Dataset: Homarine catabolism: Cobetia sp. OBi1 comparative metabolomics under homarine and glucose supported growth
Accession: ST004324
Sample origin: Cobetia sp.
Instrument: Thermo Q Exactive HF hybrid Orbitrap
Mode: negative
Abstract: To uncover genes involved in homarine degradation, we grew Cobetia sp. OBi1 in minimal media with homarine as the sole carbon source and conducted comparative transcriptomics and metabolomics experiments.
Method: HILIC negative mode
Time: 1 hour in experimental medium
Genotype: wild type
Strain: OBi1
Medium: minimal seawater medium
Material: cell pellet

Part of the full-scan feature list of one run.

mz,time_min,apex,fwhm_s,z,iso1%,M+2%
306.076,11.39,4.6e5,13,1,12,-
205.159,11.39,4.0e5,80,-,-,-
315.081,11.41,1.2e6,17,-,-,-
168.027,11.42,1.3e6,19,1,6,-
74.024,11.42,4.5e5,13,-,-,-
129.018,11.42,3.2e5,13,-,-,-
146.045,11.44,2.1e8,14,1,6,1
102.055,11.44,2.3e7,13,1,4,-
147.042,11.44,7.3e5,15,-,-,-
106.040,11.46,4.2e6,12,1,6,-
132.056,11.46,6.9e5,13,-,-,-
293.099,11.46,6.1e5,14,1,16,-
91.029,11.46,5.2e5,7,-,-,-
215.074,11.46,3.9e5,79,-,-,-
61.115,11.46,3.2e5,15,-,-,-
75.008,11.47,4.7e5,259,-,-,-
210.059,11.47,4.3e5,26,-,-,-
65.013,11.47,3.9e5,11,-,-,-
128.034,11.49,2.4e7,16,1,5,-
114.935,11.50,3.4e5,38,-,-,-
500.202,11.52,1.9e6,11,1,7,-
296.038,11.52,7.4e5,19,-,-,-
141.000,11.52,3.1e5,73,-,-,-
214.080,11.54,3.1e5,58,-,-,-
61.001,11.55,6.2e5,54,-,-,-
353.149,11.58,2.4e6,13,-,-,-
352.146,11.58,3.2e5,12,-,-,-
217.082,11.60,8.2e5,15,1,10,-
110.984,11.63,1.0e6,13,-,-,-
96.976,11.63,9.4e5,43,-,-,-
78.958,11.63,4.7e5,12,-,-,-
118.050,11.65,3.2e5,10,-,-,-
218.067,11.66,2.3e6,10,1,9,-
200.056,11.66,1.1e6,10,1,11,-
95.979,11.69,1.3e6,83,-,-,-
98.024,11.69,4.2e5,40,-,-,-
132.029,11.71,2.2e7,12,-,-,-
145.051,11.71,5.2e5,5,-,-,-
65.013,11.71,5.0e5,8,-,-,-
68.013,11.71,4.2e5,5,-,-,-
136.051,11.71,3.3e5,8,-,-,-
114.018,11.71,3.1e5,14,-,-,-
88.039,11.76,2.3e6,13,1,3,-
133.032,11.76,9.7e5,10,1,14,-
115.002,11.76,3.6e5,14,-,-,-
287.050,11.76,3.5e5,9,-,-,-
154.011,11.76,3.3e5,15,-,-,-
131.082,11.78,7.4e5,14,-,-,-
174.088,11.78,7.0e5,14,1,9,-
305.995,11.78,3.5e5,15,-,-,-
61.987,11.83,2.1e6,10,-,-,-
123.901,11.89,3.5e5,33,-,-,-
172.957,11.91,3.2e6,56,-,-,-
268.086,11.91,5.2e5,13,1,10,-
173.957,11.91,3.2e5,23,1,16,-
154.946,11.96,9.3e5,53,-,-,-
171.006,11.99,1.1e6,13,1,5,-
274.105,12.01,9.1e5,11,1,11,-
61.987,12.03,2.1e6,8,-,-,-
147.029,12.09,1.7e7,12,1,5,1
129.018,12.09,2.5e6,10,1,6,-
103.039,12.09,4.8e5,9,-,-,-
77.053,12.11,4.0e5,11,-,-,-
121.043,12.13,1.0e7,11,1,4,1
117.018,12.15,1.2e7,10,1,4,1
61.987,12.15,2.0e6,4,-,-,-
73.028,12.15,7.1e5,12,-,-,-
96.976,12.16,7.1e5,10,-,-,-
323.029,12.16,6.1e5,14,-,-,-
61.987,12.20,2.1e6,21,-,-,-
171.015,12.22,1.4e6,10,1,4,-
606.074,12.25,5.3e5,11,1,21,9
61.001,12.25,3.1e5,20,-,-,-
145.013,12.27,3.5e6,10,1,5,1
101.023,12.27,1.3e6,13,-,-,-
276.988,12.29,6.9e5,12,1,8,-
96.976,12.30,6.0e5,4,-,-,-
353.149,12.37,3.4e6,14,1,1,-
352.146,12.37,4.5e5,13,-,-,-
100.984,12.46,3.1e5,59,-,-,-
96.976,12.48,6.3e5,19,-,-,-
116.927,12.53,4.3e5,81,-,-,-
103.002,12.60,3.7e5,12,-,-,-
165.018,12.66,8.9e5,11,1,8,-
115.002,12.71,7.2e5,12,1,5,-
133.013,12.74,7.4e6,12,1,5,1
61.987,12.76,1.5e6,14,-,-,-
259.022,12.76,8.8e5,14,1,8,-
96.976,12.78,5.1e5,11,-,-,-
482.102,12.87,7.4e5,18,-,-,-
96.976,12.87,5.0e5,16,-,-,-
98.966,12.89,3.2e5,8,-,-,-
91.029,12.94,4.8e5,63,1,6,-
289.033,12.97,4.4e5,18,1,9,-
116.927,13.03,4.7e5,10,-,-,-
61.987,13.05,1.4e6,9,-,-,-
565.047,13.15,6.4e5,11,-,-,-
96.976,13.15,4.5e5,16,-,-,-
61.987,13.19,1.6e6,8,-,-,-
61.987,13.26,1.7e6,4,-,-,-
175.035,13.26,1.2e6,9,1,6,-
132.029,13.26,8.4e5,10,1,6,-
141.066,13.28,6.1e5,6,-,-,-
116.927,13.28,5.1e5,15,-,-,-
267.072,13.28,5.1e5,6,-,-,-
98.966,13.28,5.0e5,41,-,-,-
134.894,13.28,4.5e5,4,-,-,-
95.979,13.29,7.1e5,43,-,-,-
61.987,13.40,1.5e6,7,-,-,-
259.022,13.45,1.3e6,16,-,-,-
171.990,13.47,2.4e6,9,-,-,-
96.976,13.47,4.6e5,16,-,-,-
275.089,13.49,5.1e6,11,1,10,-
137.040,13.49,3.8e5,11,-,-,-
297.070,13.50,3.5e5,13,1,12,-
61.987,13.52,1.4e6,16,-,-,-
189.087,13.64,1.2e6,13,1,8,-
205.035,13.76,1.0e6,6,1,9,-
184.985,13.78,3.1e5,9,-,-,-
88.987,13.81,1.6e6,8,-,-,-
214.080,13.81,3.7e5,53,-,-,-
80.964,13.83,1.4e6,207,-,-,-
61.000,13.83,7.4e5,9,-,-,-
140.976,13.85,3.3e6,9,-,-,-
68.013,13.85,3.7e5,20,-,-,-
82.040,13.85,3.4e5,3,-,-,-
95.983,13.86,1.6e6,9,-,-,-
97.206,13.88,8.1e5,14,-,-,-
97.009,13.88,8.0e5,5,-,-,-
96.712,13.88,8.0e5,14,-,-,-
61.115,13.88,3.8e5,26,-,-,-
100.959,13.88,3.7e5,14,-,-,-
227.043,13.88,3.5e5,14,-,-,-
61.995,13.90,1.1e7,35,-,-,-
107.035,13.90,2.6e6,6,-,-,-
79.956,13.90,2.4e6,14,-,-,-
176.997,13.90,9.6e5,12,-,-,-
131.035,13.90,8.2e5,7,-,-,-
294.891,13.90,6.6e5,10,-,-,-
505.856,13.90,6.1e5,10,-,-,-
390.862,13.90,5.7e5,9,-,-,-
105.045,13.90,4.5e5,14,-,-,-
122.035,13.90,4.4e5,7,-,-,-
123.055,13.90,3.7e5,17,-,-,-
159.067,13.90,3.5e5,18,-,-,-
198.927,13.90,3.4e5,12,-,-,-
198.918,13.90,3.3e5,14,-,-,-
96.959,13.91,1.0e9,14,1,0,5
194.927,13.91,1.6e8,14,1,0,9
97.958,13.91,8.0e6,14,-,-,-
292.895,13.91,4.0e6,10,-,-,-
195.926,13.91,2.6e6,14,-,-,-
176.916,13.91,2.3e6,14,-,-,-
216.909,13.91,1.8e6,20,-,-,-
620.850,13.91,4.9e5,8,-,-,-
448.915,13.91,4.7e5,14,-,-,-
141.000,13.91,3.8e5,28,-,-,-
283.264,13.91,3.3e5,333,-,-,-
84.008,13.93,6.2e5,16,-,-,-
254.894,13.93,3.0e5,24,-,-,-
96.941,13.94,1.9e6,11,-,-,-
174.937,13.94,9.2e5,31,-,-,-
314.877,13.94,4.8e5,18,-,-,-
95.951,13.94,4.4e5,14,-,-,-
314.865,13.94,3.2e5,15,-,-,-
96.977,13.96,1.5e6,15,-,-,-
61.987,13.97,3.0e6,19,-,-,-
82.040,13.97,3.4e5,11,-,-,-
62.996,14.01,8.7e6,60,-,-,-
118.040,14.01,4.3e5,16,-,-,-
61.001,14.02,8.1e5,23,-,-,-
255.233,14.02,5.0e5,332,-,-,-
106.040,14.04,8.9e6,9,1,5,-
109.039,14.04,1.6e6,19,-,-,-
132.056,14.04,1.2e6,8,-,-,-
91.029,14.04,1.0e6,19,-,-,-
145.051,14.04,9.9e5,9,-,-,-
130.040,14.04,6.1e5,18,-,-,-
120.056,14.04,6.1e5,18,-,-,-
92.024,14.04,5.5e5,19,-,-,-
65.013,14.04,5.5e5,9,-,-,-
148.051,14.04,5.1e5,12,-,-,-
136.051,14.04,4.7e5,14,-,-,-
157.051,14.04,4.5e5,10,-,-,-
171.067,14.04,4.1e5,9,-,-,-
121.051,14.04,4.0e5,9,-,-,-
133.051,14.04,3.9e5,19,-,-,-
90.009,14.04,3.6e5,7,-,-,-
147.067,14.04,3.3e5,7,-,-,-
163.062,14.04,3.2e5,18,-,-,-
128.034,14.11,1.9e6,62,-,-,-
118.941,14.11,8.5e5,30,-,-,-
246.062,14.27,4.6e5,12,-,-,-
344.029,14.27,4.0e5,6,-,-,-
294.993,14.29,3.3e5,6,-,-,-
191.019,14.30,8.6e6,10,1,7,1
111.008,14.32,6.1e5,10,-,-,-
254.991,14.45,5.4e5,12,1,6,-
96.968,14.48,2.0e6,89,-,-,-
194.927,14.48,2.0e6,4,-,-,-
